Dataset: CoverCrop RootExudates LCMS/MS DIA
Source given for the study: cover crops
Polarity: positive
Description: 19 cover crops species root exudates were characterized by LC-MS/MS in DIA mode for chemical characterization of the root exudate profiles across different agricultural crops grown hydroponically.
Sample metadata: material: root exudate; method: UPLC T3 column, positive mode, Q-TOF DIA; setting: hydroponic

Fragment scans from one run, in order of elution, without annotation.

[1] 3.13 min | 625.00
112.1126 4% / 114.0926 5% / 120.0812 7% / 130.1593 7% / 149.0235 4% / 174.1485 6% / 175.0336 3% / 177.0547 5% / 202.0445 5% / 261.1313 7% / 280.1656 4% / 305.1573 100% / 306.1615 13% / 315.1343 4% / 319.1367 23% / 333.1161 4% / 393.2470 13% / 451.2140 4%

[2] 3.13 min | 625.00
112.1128 3% / 114.0924 5% / 120.0805 8% / 130.1596 7% / 149.0238 4% / 174.1487 7% / 177.0545 5% / 202.0452 4% / 261.1313 7% / 279.0949 3% / 305.1571 100% / 306.1613 14% / 307.1678 3% / 315.1349 3% / 319.1363 27% / 320.1395 3% / 393.2476 13% / 451.2137 4%

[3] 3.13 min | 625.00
114.0925 4% / 120.0809 7% / 130.1592 5% / 148.1118 3% / 149.0238 4% / 174.1483 8% / 177.0551 5% / 220.1334 3% / 261.1305 5% / 305.1570 100% / 305.3339 3% / 306.1610 13% / 307.1664 3% / 315.1343 3% / 319.1361 20% / 349.1733 3% / 393.2468 14% / 451.2143 3%

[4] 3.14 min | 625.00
114.0920 3% / 120.0808 5% / 130.1593 3% / 148.1123 3% / 149.0236 3% / 174.1483 6% / 177.0550 4% / 261.1308 2% / 305.1574 100% / 305.3342 3% / 306.1612 13% / 307.1664 3% / 319.1368 10% / 321.1295 3% / 349.1731 2% / 393.2472 14% / 394.2499 3% / 451.2144 3%

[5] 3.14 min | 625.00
89.0600 2% / 114.0926 3% / 120.0806 4% / 148.1119 3% / 149.0236 2% / 174.1484 4% / 177.0543 3% / 305.1572 100% / 305.3339 4% / 306.1610 15% / 307.1659 3% / 315.1344 2% / 319.1366 4% / 321.1283 3% / 349.1735 3% / 393.2468 15% / 394.2507 3% / 451.2149 2%

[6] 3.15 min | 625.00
89.0601 2% / 112.1124 2% / 114.0925 3% / 120.0813 3% / 148.1122 4% / 174.1490 3% / 177.0552 3% / 296.1604 2% / 305.1578 100% / 305.3343 4% / 306.1614 15% / 307.1656 3% / 315.1336 2% / 321.1284 3% / 349.1739 4% / 393.2475 15% / 394.2490 3%

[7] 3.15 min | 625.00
89.0597 2% / 112.1121 3% / 114.0930 4% / 120.0808 4% / 148.1122 5% / 177.0552 4% / 296.1602 4% / 305.1574 100% / 305.3341 4% / 306.1613 15% / 307.1661 3% / 315.1342 4% / 321.1288 3% / 349.1733 4% / 393.2471 16% / 394.2502 3% / 451.2148 2% / 456.2126 2%

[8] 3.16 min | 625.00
112.1124 5% / 114.0935 4% / 120.0807 5% / 148.1122 5% / 162.1015 4% / 177.0547 6% / 296.1602 8% / 305.1572 100% / 305.3342 3% / 306.1613 13% / 307.1674 3% / 315.1338 10% / 349.1731 5% / 393.2474 24% / 394.2494 5% / 411.1910 5% / 451.2154 4% / 456.2125 6%

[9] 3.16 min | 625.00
112.1125 10% / 114.0932 7% / 116.0705 6% / 120.0809 11% / 148.1123 6% / 162.1021 10% / 177.0553 11% / 296.1611 22% / 305.1578 100% / 306.1626 14% / 315.1345 28% / 349.1744 6% / 393.2476 54% / 394.2502 10% / 411.1919 15% / 428.2187 7% / 451.2154 7% / 456.2135 16%

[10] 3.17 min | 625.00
112.1122 15% / 114.0934 9% / 116.0703 8% / 120.0810 15% / 162.1020 16% / 177.0549 15% / 279.0948 7% / 296.1608 37% / 305.1574 56% / 306.1626 8% / 315.1341 38% / 383.1968 8% / 393.2474 100% / 394.2502 21% / 411.1918 21% / 428.2186 10% / 451.2147 9% / 456.2130 22%

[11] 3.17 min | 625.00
112.1124 14% / 114.0922 8% / 116.0700 7% / 120.0811 15% / 147.0443 7% / 162.1018 17% / 177.0548 12% / 227.1753 7% / 296.1609 37% / 297.1636 6% / 305.1570 18% / 315.1341 27% / 393.2471 100% / 394.2497 19% / 411.1919 15% / 428.2191 7% / 451.2144 8% / 456.2126 16%

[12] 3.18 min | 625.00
112.1124 15% / 114.0930 10% / 116.0700 8% / 120.0808 17% / 147.0444 11% / 162.1019 23% / 177.0546 15% / 227.1760 7% / 296.1601 49% / 297.1631 8% / 305.1569 8% / 315.1337 20% / 381.2006 8% / 393.2472 100% / 394.2497 19% / 411.1908 11% / 451.2148 10% / 456.2123 11%

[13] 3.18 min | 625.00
91.0546 12% / 112.1123 22% / 114.0935 14% / 116.0706 12% / 120.0807 26% / 147.0445 25% / 162.1021 42% / 167.0626 12% / 177.0551 25% / 279.0950 10% / 296.1609 83% / 297.1624 15% / 315.1335 15% / 381.2001 13% / 393.2473 100% / 394.2500 20% / 451.2144 13% / 456.2123 10%

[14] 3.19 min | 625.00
84.9599 10% / 91.0545 13% / 112.1122 23% / 114.0949 14% / 116.0699 13% / 120.0807 26% / 147.0446 28% / 162.1021 50% / 167.0622 15% / 177.0549 29% / 201.0475 10% / 279.0942 11% / 296.1606 100% / 297.1619 18% / 381.1994 11% / 393.2470 60% / 394.2500 12% / 451.2146 12%

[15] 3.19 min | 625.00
91.0541 12% / 112.1121 23% / 115.0546 9% / 116.0709 11% / 120.0805 21% / 145.0283 9% / 147.0447 22% / 162.1021 48% / 167.0616 16% / 177.0545 28% / 201.0472 10% / 279.0944 10% / 296.1605 100% / 297.1630 17% / 393.2477 30% / 425.1413 11% / 443.2292 13% / 451.2140 10%

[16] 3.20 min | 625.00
91.0546 11% / 112.1123 26% / 116.0694 11% / 120.0807 23% / 145.0285 11% / 147.0443 18% / 162.1020 48% / 167.0612 21% / 177.0550 32% / 201.0487 10% / 296.1605 100% / 297.1619 18% / 371.1971 9% / 393.2470 17% / 425.1415 17% / 443.2278 19% / 451.2151 11% / 496.1440 9%

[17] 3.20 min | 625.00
91.0542 12% / 112.1121 34% / 116.0700 11% / 120.0809 22% / 145.0290 12% / 147.0446 14% / 162.1021 46% / 167.0616 26% / 177.0548 35% / 279.0937 12% / 296.1606 100% / 297.1620 17% / 371.1968 12% / 389.1775 10% / 393.2495 12% / 425.1423 25% / 443.2286 22% / 451.2159 10%

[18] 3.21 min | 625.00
91.0544 13% / 112.1122 38% / 115.0536 12% / 120.0808 21% / 145.0287 13% / 162.1019 48% / 167.0609 26% / 177.0546 37% / 279.0930 10% / 296.1603 100% / 297.1621 17% / 371.1965 15% / 379.1000 11% / 389.1768 11% / 393.2487 10% / 425.1410 28% / 443.2286 17% / 451.2142 11%

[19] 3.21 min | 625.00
91.0544 11% / 112.1122 30% / 115.0541 10% / 116.0701 10% / 120.0811 16% / 145.0291 13% / 162.1024 50% / 167.0612 24% / 169.0763 12% / 177.0548 35% / 296.1602 100% / 297.1620 18% / 307.1751 9% / 371.1960 17% / 379.0998 10% / 389.1766 11% / 425.1415 22% / 443.2289 10%

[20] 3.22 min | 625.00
91.0547 8% / 112.1119 17% / 115.0543 8% / 120.0808 11% / 145.0293 9% / 162.1024 50% / 163.1039 8% / 167.0610 17% / 169.0768 10% / 177.0546 26% / 296.1605 100% / 297.1622 17% / 307.1757 7% / 371.1961 10% / 389.1768 9% / 425.1420 11% / 459.1984 7% / 470.3709 8%

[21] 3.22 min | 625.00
91.0546 5% / 112.1124 8% / 115.0545 6% / 120.0811 7% / 145.0282 7% / 162.1025 49% / 163.1039 6% / 167.0614 13% / 169.0755 8% / 177.0549 22% / 296.1606 100% / 297.1629 18% / 307.1763 6% / 371.1968 8% / 380.2139 5% / 389.1776 6% / 470.3700 8% / 495.2401 5%

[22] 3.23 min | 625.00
91.0543 5% / 112.1120 5% / 115.0544 5% / 120.0806 5% / 145.0287 12% / 147.0804 5% / 162.1025 48% / 163.1043 6% / 167.0612 14% / 169.0763 10% / 177.0548 32% / 296.1607 100% / 297.1634 17% / 307.1761 9% / 371.1968 7% / 380.2147 6% / 389.1778 6% / 470.3698 7%

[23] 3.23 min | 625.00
114.1015 6% / 115.0541 6% / 140.0506 8% / 145.0285 19% / 162.1024 46% / 163.1047 6% / 167.0610 22% / 169.0759 12% / 177.0548 56% / 178.0572 6% / 296.1607 100% / 297.1628 18% / 307.1765 16% / 371.1963 8% / 380.2150 6% / 389.1774 7% / 459.1967 6% / 470.3700 8%

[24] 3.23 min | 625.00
91.0544 8% / 114.1012 10% / 115.0541 10% / 140.0497 12% / 145.0285 34% / 162.1022 45% / 167.0607 35% / 169.0761 19% / 177.0546 95% / 178.0578 11% / 296.1606 100% / 297.1602 20% / 307.1760 28% / 371.1962 13% / 389.1779 10% / 393.2473 9% / 459.1978 16% / 470.3708 11%

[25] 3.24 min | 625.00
112.0397 13% / 114.1009 13% / 115.0541 14% / 140.0496 15% / 145.0289 36% / 162.1019 33% / 167.0606 41% / 169.0761 28% / 177.0548 100% / 178.0572 12% / 296.1604 66% / 297.1611 12% / 307.1765 30% / 371.1970 17% / 389.1775 14% / 393.2472 10% / 459.1972 32% / 470.3705 11%

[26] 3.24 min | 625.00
112.0396 24% / 115.0543 20% / 140.0503 18% / 145.0288 36% / 162.1002 22% / 167.0610 50% / 169.0760 37% / 177.0547 100% / 296.1608 46% / 297.1472 22% / 307.1767 27% / 371.1974 30% / 389.1773 23% / 393.2484 19% / 405.1715 15% / 459.1964 51% / 495.2404 14% / 581.2054 16%

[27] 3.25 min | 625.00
112.0396 31% / 112.1127 23% / 115.0544 31% / 140.0499 19% / 145.0294 32% / 162.0545 20% / 167.0612 52% / 169.0761 58% / 177.0551 100% / 190.1228 24% / 296.1609 31% / 297.1452 25% / 307.1754 25% / 371.1968 60% / 389.1774 46% / 393.2470 31% / 459.1968 62% / 495.2411 22%

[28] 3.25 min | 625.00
112.1123 32% / 115.0544 45% / 162.0548 34% / 167.0618 49% / 169.0762 91% / 177.0550 82% / 184.0739 34% / 190.1229 39% / 273.1315 35% / 351.1049 40% / 371.1969 100% / 380.0952 31% / 380.2142 35% / 389.1773 72% / 392.2152 30% / 393.2488 60% / 459.1975 59% / 495.2409 34%

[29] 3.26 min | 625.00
112.1125 32% / 115.0543 43% / 162.0546 35% / 167.0622 30% / 169.0760 83% / 177.0548 43% / 184.0739 47% / 273.1314 39% / 351.1056 53% / 371.1963 100% / 380.0954 46% / 380.2147 32% / 389.1774 61% / 392.2149 30% / 393.2480 58% / 425.1429 28% / 449.1635 29% / 495.2412 32%

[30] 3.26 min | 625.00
91.0546 25% / 112.1121 30% / 115.0543 44% / 150.0554 27% / 162.0548 33% / 169.0764 95% / 177.0555 29% / 184.0731 41% / 189.0529 35% / 273.1315 33% / 351.1056 79% / 371.1964 100% / 380.0953 70% / 380.2150 26% / 389.1777 57% / 393.2478 54% / 425.1423 40% / 495.2403 28%
